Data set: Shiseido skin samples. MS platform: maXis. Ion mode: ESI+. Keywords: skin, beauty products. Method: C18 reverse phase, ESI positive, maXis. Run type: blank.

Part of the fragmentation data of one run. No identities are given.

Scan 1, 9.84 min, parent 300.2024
Peak m/z, Rel. Int.
90.976, 35
104.990, 34
152.110, 52
185.893, 52
236.877, 28
239.154, 52
254.178, 34
255.154, 27
259.896, 28
281.139, 29
282.243, 21
283.168, 43
284.980, 44
298.339, 100

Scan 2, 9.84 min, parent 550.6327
Peak m/z, Rel. Int.
216.921, 3
226.951, 3
240.919, 14
276.946, 5
278.929, 9
286.911, 5
297.242, 7
299.359, 8
307.145, 4
350.287, 4
354.817, 4
364.857, 3
435.003, 7
481.288, 2
484.986, 3
547.190, 2
547.849, 6
548.563, 2
548.607, 3
550.628, 100

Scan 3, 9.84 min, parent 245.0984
Peak m/z, Rel. Int.
107.967, 9
179.978, 8
198.075, 8
200.118, 10
203.093, 6
203.972, 10
228.095, 8
240.919, 7
245.100, 100

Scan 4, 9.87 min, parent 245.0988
Peak m/z, Rel. Int.
107.963, 13
122.032, 4
124.089, 17
158.001, 11
164.117, 11
175.953, 9
178.982, 9
180.963, 16
202.997, 13
203.083, 12
206.141, 16
226.176, 12
243.121, 5
245.100, 100

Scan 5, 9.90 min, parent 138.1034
Peak m/z, Rel. Int.
98.096, 14
138.100, 100

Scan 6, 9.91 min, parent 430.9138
Peak m/z, Rel. Int.
90.973, 14
90.987, 17
91.052, 3
158.959, 19
159.136, 6
161.026, 12
226.953, 100
226.989, 20
227.250, 12
227.979, 3
228.188, 6
228.282, 7
229.077, 12
263.866, 14
294.937, 40
296.227, 11
298.878, 18
301.235, 3
359.195, 12
360.834, 12
368.867, 10
429.243, 12
429.285, 11
429.314, 12

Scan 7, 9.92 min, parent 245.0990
Peak m/z, Rel. Int.
107.966, 26
108.002, 10
145.085, 9
158.008, 7
161.969, 8
166.796, 3
177.038, 13
179.953, 17
184.073, 10
185.113, 10
219.189, 7
227.101, 8
245.099, 100

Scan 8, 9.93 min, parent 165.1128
Peak m/z, Rel. Int.
103.958, 45
121.966, 93
124.074, 41
125.069, 55
149.080, 100
149.850, 15

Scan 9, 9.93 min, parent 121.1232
Peak m/z, Rel. Int.
94.066, 49
103.954, 100

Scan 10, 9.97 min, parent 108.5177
Peak m/z, Rel. Int.
79.017, 38
86.006, 18
87.005, 88
88.024, 38
89.022, 24
89.964, 18
90.028, 32
90.946, 36
95.945, 22
96.028, 20
97.010, 39
97.032, 44
97.992, 100
98.017, 62
99.014, 19
99.033, 79
105.011, 21

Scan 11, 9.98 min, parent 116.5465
Peak m/z, Rel. Int.
74.936, 24
96.034, 78
97.989, 70
99.009, 33
99.999, 40
100.021, 40
105.039, 100
107.035, 12
115.011, 64

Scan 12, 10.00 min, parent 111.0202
Peak m/z, Rel. Int.
79.016, 16
87.003, 77
88.024, 100
89.005, 11
89.045, 16
90.004, 14
91.033, 15
96.008, 18
97.029, 47
97.993, 99
98.960, 14
99.012, 80
99.034, 24
100.014, 39
106.012, 16
108.039, 80
111.021, 13
